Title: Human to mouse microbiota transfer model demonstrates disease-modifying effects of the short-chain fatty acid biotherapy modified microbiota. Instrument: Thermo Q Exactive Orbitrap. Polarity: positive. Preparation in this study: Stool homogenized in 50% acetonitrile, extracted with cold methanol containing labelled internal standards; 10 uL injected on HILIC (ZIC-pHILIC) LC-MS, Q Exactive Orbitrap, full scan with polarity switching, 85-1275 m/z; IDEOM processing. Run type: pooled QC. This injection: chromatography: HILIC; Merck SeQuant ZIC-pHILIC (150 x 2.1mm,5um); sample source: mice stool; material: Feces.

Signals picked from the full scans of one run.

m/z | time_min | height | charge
396.1482 | 3.78 | 2.2e6 | -
256.2641 | 3.78 | 1.9e6 | -
467.3043 | 3.78 | 1.2e6 | -
392.2542 | 3.78 | 1.1e6 | -
337.2136 | 3.78 | 1.1e6 | -
456.3190 | 3.78 | 1.1e6 | -
344.2430 | 3.78 | 1.1e6 | -
300.2900 | 3.79 | 3.7e6 | 1
501.3076 | 3.79 | 1.7e6 | -
443.3187 | 3.79 | 1.3e6 | -
286.2746 | 3.79 | 1.3e6 | -
361.2382 | 3.79 | 1.3e6 | -
558.3007 | 3.79 | 1.1e6 | -
287.2223 | 3.81 | 2.7e6 | -
553.3403 | 3.81 | 2.4e6 | 1
462.2602 | 3.82 | 2.5e6 | 1
326.2333 | 3.82 | 2.3e6 | -
703.4097 | 3.82 | 1.7e6 | -
404.3024 | 3.82 | 1.6e6 | -
587.3061 | 3.82 | 1.3e6 | -
406.2963 | 3.82 | 1.2e6 | -
319.1907 | 3.84 | 1.8e6 | -
478.3563 | 3.84 | 1.0e6 | -
158.1544 | 3.85 | 2.7e6 | -
557.2972 | 3.85 | 2.4e6 | -
358.2702 | 3.85 | 1.7e6 | -
647.5101 | 3.85 | 1.6e6 | -
269.2118 | 3.85 | 1.3e6 | -
379.2461 | 3.85 | 1.3e6 | -
480.3090 | 3.87 | 3.6e6 | -
484.2681 | 3.87 | 3.2e6 | -
550.3421 | 3.87 | 2.7e6 | 1
544.3420 | 3.87 | 1.8e6 | -
423.2755 | 3.87 | 1.1e6 | -
633.3535 | 3.88 | 2.3e6 | -
390.3218 | 3.88 | 1.2e6 | -
489.3105 | 3.90 | 5.4e6 | -
504.3702 | 3.90 | 2.5e6 | -
429.3058 | 3.90 | 1.1e6 | -
517.3324 | 3.91 | 1.2e6 | -
569.3390 | 3.93 | 3.0e6 | -
378.2382 | 3.93 | 2.3e6 | -
724.4517 | 3.93 | 1.3e6 | -
422.3295 | 3.94 | 2.7e6 | -
570.3589 | 3.94 | 2.2e6 | -
303.2317 | 3.94 | 1.8e6 | -
445.2906 | 3.94 | 1.6e6 | -
518.3247 | 3.94 | 1.5e6 | -
589.3030 | 3.94 | 1.4e6 | -
414.1954 | 3.94 | 1.4e6 | -
487.3426 | 3.94 | 1.4e6 | -
119.0859 | 3.94 | 1.2e6 | -
343.2846 | 3.94 | 1.1e6 | -
433.3321 | 3.94 | 1.1e6 | -
423.3623 | 3.96 | 2.4e6 | -
548.3517 | 3.96 | 1.6e6 | -
658.4127 | 3.96 | 1.1e6 | -
228.1963 | 3.97 | 1.7e6 | -
380.1913 | 3.97 | 1.6e6 | -
195.1386 | 3.97 | 1.4e6 | -
523.3606 | 3.99 | 3.3e6 | -
406.2338 | 3.99 | 1.3e6 | -
271.2276 | 4.00 | 2.4e6 | -
525.2720 | 4.00 | 1.7e6 | -
584.3251 | 4.00 | 1.7e6 | -
479.2962 | 4.00 | 1.4e6 | -
268.2277 | 4.00 | 1.3e6 | -
358.3012 | 4.00 | 1.2e6 | -
398.3268 | 4.00 | 1.2e6 | -
412.1795 | 4.00 | 1.2e6 | -
696.4352 | 4.00 | 1.1e6 | -
480.3456 | 4.02 | 3.3e6 | -
316.3214 | 4.02 | 2.5e6 | -
478.2557 | 4.02 | 2.3e6 | -
289.2379 | 4.02 | 2.1e6 | -
408.3119 | 4.02 | 2.1e6 | -
217.1076 | 4.02 | 1.5e6 | -
352.2231 | 4.02 | 1.2e6 | -
593.2770 | 4.02 | 1.0e6 | -
163.1333 | 4.03 | 2.8e6 | -
561.2925 | 4.03 | 2.3e6 | -
401.2679 | 4.03 | 1.7e6 | -
542.3265 | 4.03 | 1.6e6 | -
309.2795 | 4.03 | 1.3e6 | -
436.2444 | 4.03 | 1.2e6 | -
464.2413 | 4.03 | 1.1e6 | -
551.3070 | 4.03 | 1.1e6 | -
391.2855 | 4.05 | 2.5e6 | -
608.3862 | 4.05 | 1.4e6 | -
503.2886 | 4.05 | 1.3e6 | -
344.2579 | 4.06 | 3.3e6 | -
339.2535 | 4.06 | 3.2e6 | -
438.2989 | 4.06 | 2.9e6 | -
464.3142 | 4.06 | 2.4e6 | -
264.1811 | 4.06 | 2.1e6 | -
253.2167 | 4.06 | 1.9e6 | -
508.3722 | 4.06 | 1.4e6 | -
155.1071 | 4.06 | 1.3e6 | -
229.1441 | 4.08 | 5.6e6 | -
585.2923 | 4.08 | 5.5e6 | 1
